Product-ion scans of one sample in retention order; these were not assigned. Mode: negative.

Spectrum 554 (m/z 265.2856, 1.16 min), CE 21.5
mz[96.9583]=1000

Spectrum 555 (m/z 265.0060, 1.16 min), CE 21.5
mz[96.9583]=1000

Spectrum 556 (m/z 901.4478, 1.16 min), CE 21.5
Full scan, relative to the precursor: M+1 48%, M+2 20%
mz[70.0383]=30
mz[265.1477]=1000

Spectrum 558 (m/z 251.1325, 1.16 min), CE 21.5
mz[129.0178]=33
mz[137.0953]=21
mz[165.0914]=22
mz[194.0933]=40
mz[207.1384]=30
mz[207.1744]=52
mz[251.1317]=1000

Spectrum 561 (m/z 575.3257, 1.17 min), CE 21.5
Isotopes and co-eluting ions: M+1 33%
mz[265.1478]=1000

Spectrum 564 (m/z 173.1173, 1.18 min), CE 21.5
mz[58.9581]=32
mz[59.0124]=171
mz[94.1120]=27
mz[99.9243]=107
mz[100.9316]=40
mz[111.0800]=285
mz[115.9191]=114
mz[116.9271]=150
mz[127.1116]=208
mz[129.0907]=39
mz[135.8934]=44
mz[136.8613]=40
mz[136.8905]=147
mz[137.8904]=57
mz[173.1172]=1000

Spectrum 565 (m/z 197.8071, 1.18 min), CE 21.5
mz[160.8409]=91
mz[162.8380]=242
mz[197.8072]=1000

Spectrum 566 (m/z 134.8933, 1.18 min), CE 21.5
mz[99.9244]=8
mz[117.9177]=6
mz[134.8934]=1000

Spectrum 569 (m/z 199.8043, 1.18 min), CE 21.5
mz[99.9246]=7
mz[162.8379]=163
mz[164.8350]=142
mz[199.8042]=1000

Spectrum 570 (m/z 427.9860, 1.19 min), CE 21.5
mz[162.8374]=41
mz[346.0326]=55
mz[348.0296]=1000
mz[393.1017]=42
mz[427.9866]=42

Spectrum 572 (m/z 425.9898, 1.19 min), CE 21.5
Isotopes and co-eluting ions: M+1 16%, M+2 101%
mz[160.8404]=45
mz[346.0326]=1000
mz[425.9886]=31

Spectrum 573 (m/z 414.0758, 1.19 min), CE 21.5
mz[265.1477]=1000
mz[266.1514]=80
mz[358.0863]=43
mz[370.0868]=48

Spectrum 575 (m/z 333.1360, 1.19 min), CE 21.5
mz[265.1478]=1000

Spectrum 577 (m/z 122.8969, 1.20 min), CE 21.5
mz[50.3885]=257
mz[56.5160]=227
mz[60.6413]=256
mz[71.2062]=258
mz[71.2107]=1000
mz[71.2142]=273
mz[71.2173]=356
mz[73.9725]=247
mz[92.2967]=283
mz[119.0006]=257

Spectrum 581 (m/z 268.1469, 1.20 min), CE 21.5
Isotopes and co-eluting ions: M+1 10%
mz[98.9541]=10
mz[142.0941]=8
mz[221.8407]=14
mz[224.1729]=24
mz[268.1472]=1000

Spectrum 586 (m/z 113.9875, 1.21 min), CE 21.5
mz[51.0672]=40
mz[68.9942]=1000
mz[69.9975]=890
mz[85.0672]=50
mz[97.9297]=151
mz[98.8758]=53
mz[113.9878]=239

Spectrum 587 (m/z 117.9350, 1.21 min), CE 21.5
mz[99.9242]=1000
mz[100.9244]=220
mz[101.9228]=78

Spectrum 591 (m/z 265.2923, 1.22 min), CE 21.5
mz[70.0313]=619
mz[79.9569]=419
mz[96.9584]=1000

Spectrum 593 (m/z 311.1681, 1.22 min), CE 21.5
mz[121.1005]=26
mz[139.1116]=165
mz[155.1066]=21
mz[171.1016]=1000
mz[183.1021]=30
mz[185.1173]=58
mz[201.1125]=205
mz[265.1487]=21
mz[275.2018]=117
mz[293.2122]=313
mz[311.1696]=679

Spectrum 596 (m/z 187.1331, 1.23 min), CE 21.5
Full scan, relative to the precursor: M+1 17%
mz[59.0122]=54
mz[62.0181]=18
mz[71.1012]=84
mz[97.9298]=18
mz[98.9376]=32
mz[99.9241]=52
mz[101.0596]=18
mz[113.9250]=86
mz[116.9264]=25
mz[125.0960]=271
mz[126.0986]=27
mz[138.8253]=17
mz[141.1271]=114
mz[142.9281]=25
mz[159.8919]=27
mz[187.1329]=1000

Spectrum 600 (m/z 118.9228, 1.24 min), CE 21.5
mz[70.8801]=80
mz[100.9243]=24
mz[118.9229]=1000

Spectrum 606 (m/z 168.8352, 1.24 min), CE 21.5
mz[71.0486]=33
mz[125.0958]=326
mz[132.8662]=42
mz[134.8643]=133
mz[134.8934]=173
mz[168.8352]=1000

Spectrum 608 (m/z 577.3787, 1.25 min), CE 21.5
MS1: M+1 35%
mz[50.0633]=37
mz[54.0525]=36
mz[70.9091]=175
mz[70.9133]=73
mz[112.9841]=61
mz[114.0052]=36
mz[265.1480]=1000
mz[266.1519]=53
mz[267.1434]=58

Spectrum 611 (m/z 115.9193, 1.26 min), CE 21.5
mz[70.4506]=14
mz[70.4550]=16
mz[99.9243]=101
mz[100.9248]=5
mz[115.9193]=1000

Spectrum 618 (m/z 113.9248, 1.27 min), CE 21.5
mz[68.9942]=422
mz[69.9976]=402
mz[97.9300]=118
mz[113.9248]=1000

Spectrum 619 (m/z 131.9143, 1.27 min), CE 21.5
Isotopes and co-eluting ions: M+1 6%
mz[99.9242]=226
mz[100.9321]=47
mz[115.9193]=1000

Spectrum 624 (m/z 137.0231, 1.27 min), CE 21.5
mz[93.0331]=62
mz[93.0444]=36
mz[99.9235]=34
mz[137.0232]=1000

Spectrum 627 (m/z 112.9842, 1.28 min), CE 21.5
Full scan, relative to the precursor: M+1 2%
mz[68.9942]=1000
mz[112.9841]=105

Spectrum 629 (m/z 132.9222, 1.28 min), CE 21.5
mz[100.9321]=49
mz[115.9193]=1000
mz[116.9193]=34
mz[132.9221]=194

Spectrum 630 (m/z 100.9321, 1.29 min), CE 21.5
mz[66.0880]=9
mz[100.9321]=1000

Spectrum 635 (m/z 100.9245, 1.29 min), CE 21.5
mz[87.9052]=11
mz[100.9245]=1000

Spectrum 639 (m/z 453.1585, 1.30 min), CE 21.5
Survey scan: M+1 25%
mz[100.9322]=173
mz[112.9845]=167
mz[115.9193]=340
mz[139.0816]=78
mz[158.9744]=1000

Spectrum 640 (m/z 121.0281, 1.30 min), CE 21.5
mz[65.5030]=21
mz[70.1896]=182
mz[71.3370]=20
mz[73.0645]=19
mz[83.1970]=19
mz[97.2684]=20
mz[121.0281]=1000

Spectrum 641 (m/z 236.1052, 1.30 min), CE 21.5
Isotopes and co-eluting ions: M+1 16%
mz[103.9189]=7
mz[115.9198]=8
mz[125.8556]=7
mz[140.1765]=7
mz[192.1146]=18
mz[218.0944]=10
mz[236.1050]=1000

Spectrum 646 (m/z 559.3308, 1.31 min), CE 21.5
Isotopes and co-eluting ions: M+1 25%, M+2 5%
mz[265.1477]=1000

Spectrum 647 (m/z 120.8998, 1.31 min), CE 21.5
mz[53.0197]=83
mz[69.2894]=879
mz[69.2937]=1000
mz[97.2646]=155
mz[114.1959]=84

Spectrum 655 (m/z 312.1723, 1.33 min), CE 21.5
mz[163.8388]=25
mz[171.1019]=96
mz[172.1046]=72
mz[242.1749]=24
mz[258.0192]=19
mz[276.2063]=24
mz[294.2154]=62
mz[312.1718]=1000

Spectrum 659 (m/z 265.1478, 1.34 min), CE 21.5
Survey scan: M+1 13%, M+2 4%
mz[96.9583]=12
mz[265.1477]=1000

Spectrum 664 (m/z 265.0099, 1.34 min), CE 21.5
mz[96.9584]=1000

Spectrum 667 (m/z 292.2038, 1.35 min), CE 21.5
mz[51.9151]=21
mz[59.0634]=19
mz[151.1716]=20
mz[229.0297]=21
mz[292.2032]=1000

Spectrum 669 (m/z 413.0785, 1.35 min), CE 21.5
mz[154.8944]=157
mz[254.2473]=40
mz[265.1477]=1000
mz[321.0679]=138

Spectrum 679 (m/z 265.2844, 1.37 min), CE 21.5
mz[96.9584]=1000

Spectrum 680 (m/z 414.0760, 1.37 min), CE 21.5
mz[112.9839]=36
mz[202.9526]=21
mz[265.1478]=1000
mz[266.1513]=86
mz[275.1852]=25
mz[370.0884]=39

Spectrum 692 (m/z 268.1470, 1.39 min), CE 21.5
mz[70.9257]=20
mz[70.9299]=33
mz[98.9541]=10
mz[120.0524]=9
mz[127.1604]=9
mz[268.1470]=1000

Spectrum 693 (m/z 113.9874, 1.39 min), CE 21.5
mz[68.9942]=966
mz[69.9976]=1000
mz[97.9296]=264
mz[113.9876]=151

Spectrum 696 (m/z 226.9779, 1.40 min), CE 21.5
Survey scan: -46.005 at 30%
mz[68.9941]=87
mz[112.9842]=1000

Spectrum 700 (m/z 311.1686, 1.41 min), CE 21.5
mz[71.1038]=26
mz[121.1006]=9
mz[139.1116]=54
mz[155.1064]=8
mz[171.1016]=344
mz[183.1017]=12
mz[185.1171]=23
mz[201.1123]=69
mz[265.1474]=16
mz[267.1966]=9
mz[275.2016]=46
mz[293.2124]=96
mz[311.1686]=1000

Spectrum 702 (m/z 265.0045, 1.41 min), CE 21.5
mz[96.9583]=1000

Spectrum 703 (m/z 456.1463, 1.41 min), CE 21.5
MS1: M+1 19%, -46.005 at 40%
mz[66.9232]=103
mz[99.9242]=858
mz[100.9319]=254
mz[115.9191]=493
mz[116.9271]=173
mz[144.9225]=648
mz[193.2347]=97
mz[195.2142]=103
mz[411.1483]=1000

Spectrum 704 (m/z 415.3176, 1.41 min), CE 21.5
mz[70.9463]=320
mz[74.8832]=62
mz[99.9246]=70
mz[102.0543]=184
mz[112.9839]=103
mz[156.8901]=147
mz[199.8492]=78
mz[200.8582]=124
mz[257.0483]=87
mz[258.0491]=66
mz[265.1476]=1000
mz[266.1511]=632
mz[267.1449]=192
mz[269.7687]=52
mz[323.0632]=83
mz[369.0693]=80

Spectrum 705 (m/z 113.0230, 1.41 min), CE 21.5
mz[68.9942]=1000
mz[69.5447]=24

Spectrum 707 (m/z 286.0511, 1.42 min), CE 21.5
mz[99.9238]=222
mz[115.9194]=516
mz[116.9271]=258
mz[136.0464]=101
mz[242.0606]=157
mz[260.0719]=1000
mz[286.0512]=146

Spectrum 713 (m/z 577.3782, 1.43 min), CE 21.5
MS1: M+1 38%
mz[66.9428]=33
mz[112.9846]=39
mz[157.0546]=35
mz[265.1476]=1000
mz[266.1496]=44
mz[274.8407]=42

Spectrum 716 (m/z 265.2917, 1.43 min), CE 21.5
mz[69.0709]=1000
mz[96.9583]=588

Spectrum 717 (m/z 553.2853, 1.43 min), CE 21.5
mz[178.0750]=45
mz[229.8043]=40
mz[265.1477]=1000
mz[553.2847]=624

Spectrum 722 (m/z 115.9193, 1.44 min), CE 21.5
mz[99.9243]=109
mz[115.9193]=1000

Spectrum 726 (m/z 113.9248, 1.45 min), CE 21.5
mz[68.9942]=325
mz[69.9976]=334
mz[71.9933]=15
mz[97.9298]=96
mz[113.9248]=1000

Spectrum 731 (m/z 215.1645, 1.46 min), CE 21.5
mz[51.0225]=72
mz[59.0122]=249
mz[183.8547]=111
mz[197.7822]=80
mz[215.1647]=1000

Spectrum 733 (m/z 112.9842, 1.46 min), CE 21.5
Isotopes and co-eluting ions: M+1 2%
mz[68.9942]=1000
mz[112.9842]=98

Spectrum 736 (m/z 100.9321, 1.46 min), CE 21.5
mz[93.9503]=6
mz[100.9321]=1000

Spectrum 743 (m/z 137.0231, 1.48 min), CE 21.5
mz[70.9062]=347
mz[91.9045]=66
mz[93.0330]=167
mz[93.0445]=90
mz[137.0232]=1000

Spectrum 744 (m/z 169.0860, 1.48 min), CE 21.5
mz[122.8843]=84
mz[124.0681]=99
mz[125.0955]=1000
mz[169.0857]=304

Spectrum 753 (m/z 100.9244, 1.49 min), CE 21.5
mz[99.9243]=454
mz[100.8895]=7
mz[100.9245]=793
mz[100.9321]=1000
mz[100.9636]=7

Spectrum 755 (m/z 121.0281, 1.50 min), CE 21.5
mz[53.9370]=25
mz[69.1415]=683
mz[97.2696]=43
mz[109.7217]=30
mz[121.0281]=1000

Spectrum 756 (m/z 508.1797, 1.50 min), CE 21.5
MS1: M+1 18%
mz[53.0040]=36
mz[68.9943]=85
mz[71.0360]=196
mz[112.9841]=1000
mz[260.3065]=40
mz[275.8539]=39
mz[279.2331]=45
mz[280.2359]=54
mz[452.3369]=43

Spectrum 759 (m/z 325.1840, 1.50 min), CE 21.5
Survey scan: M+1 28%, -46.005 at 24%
mz[86.0040]=24
mz[92.0677]=23
mz[186.8968]=23
mz[325.1839]=1000

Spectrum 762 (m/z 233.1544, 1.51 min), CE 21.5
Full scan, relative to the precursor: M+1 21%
mz[69.0595]=246
mz[188.9410]=11
mz[204.8671]=9
mz[233.1543]=1000

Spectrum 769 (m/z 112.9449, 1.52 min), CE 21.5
mz[68.9942]=1000

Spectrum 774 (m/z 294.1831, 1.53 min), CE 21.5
mz[57.0820]=12
mz[116.1194]=13
mz[163.0718]=14
mz[175.8429]=13
mz[200.8585]=48
mz[222.1563]=18
mz[237.1095]=19
mz[294.1825]=1000

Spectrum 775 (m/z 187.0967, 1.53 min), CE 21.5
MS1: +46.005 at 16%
mz[55.0842]=38
mz[69.9481]=244
mz[69.9524]=154
mz[82.8855]=37
mz[97.9297]=106
mz[98.9375]=79
mz[99.9241]=162
mz[113.9249]=230
mz[115.9196]=41
mz[125.0957]=391
mz[126.0992]=42
mz[142.8969]=52
mz[142.9279]=64
mz[143.8984]=47
mz[158.8917]=84
mz[159.8930]=83
mz[169.0850]=44
mz[187.0969]=1000

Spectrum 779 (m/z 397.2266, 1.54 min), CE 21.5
mz[53.0545]=15
mz[72.9933]=15
mz[77.0765]=16
mz[309.2607]=21
mz[315.0850]=18
mz[397.2266]=1000

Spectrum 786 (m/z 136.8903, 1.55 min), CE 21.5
mz[93.0331]=48
mz[93.0443]=58
mz[136.8904]=1000

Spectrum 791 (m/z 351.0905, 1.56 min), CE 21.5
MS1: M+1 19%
mz[99.9243]=325
mz[131.9142]=1000
mz[275.8044]=67

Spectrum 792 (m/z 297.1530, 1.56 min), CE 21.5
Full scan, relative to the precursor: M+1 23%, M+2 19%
mz[75.9449]=51
mz[127.8778]=56
mz[268.8091]=55
mz[297.1523]=1000

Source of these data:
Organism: Solanum lycopersicum
Acquired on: Thermo Q Exactive Plus Orbitrap
Preparation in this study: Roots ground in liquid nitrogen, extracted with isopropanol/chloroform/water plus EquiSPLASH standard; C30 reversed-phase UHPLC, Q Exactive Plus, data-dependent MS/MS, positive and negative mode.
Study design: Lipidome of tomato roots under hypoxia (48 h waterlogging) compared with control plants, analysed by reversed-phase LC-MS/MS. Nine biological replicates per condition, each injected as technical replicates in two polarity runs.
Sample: material: roots; extract: isopropanol/chloroform/methanol lipid extraction; treatment: control (no waterlogging); method: C30 reversed phase, negative mode; strain: Moneymaker
Title: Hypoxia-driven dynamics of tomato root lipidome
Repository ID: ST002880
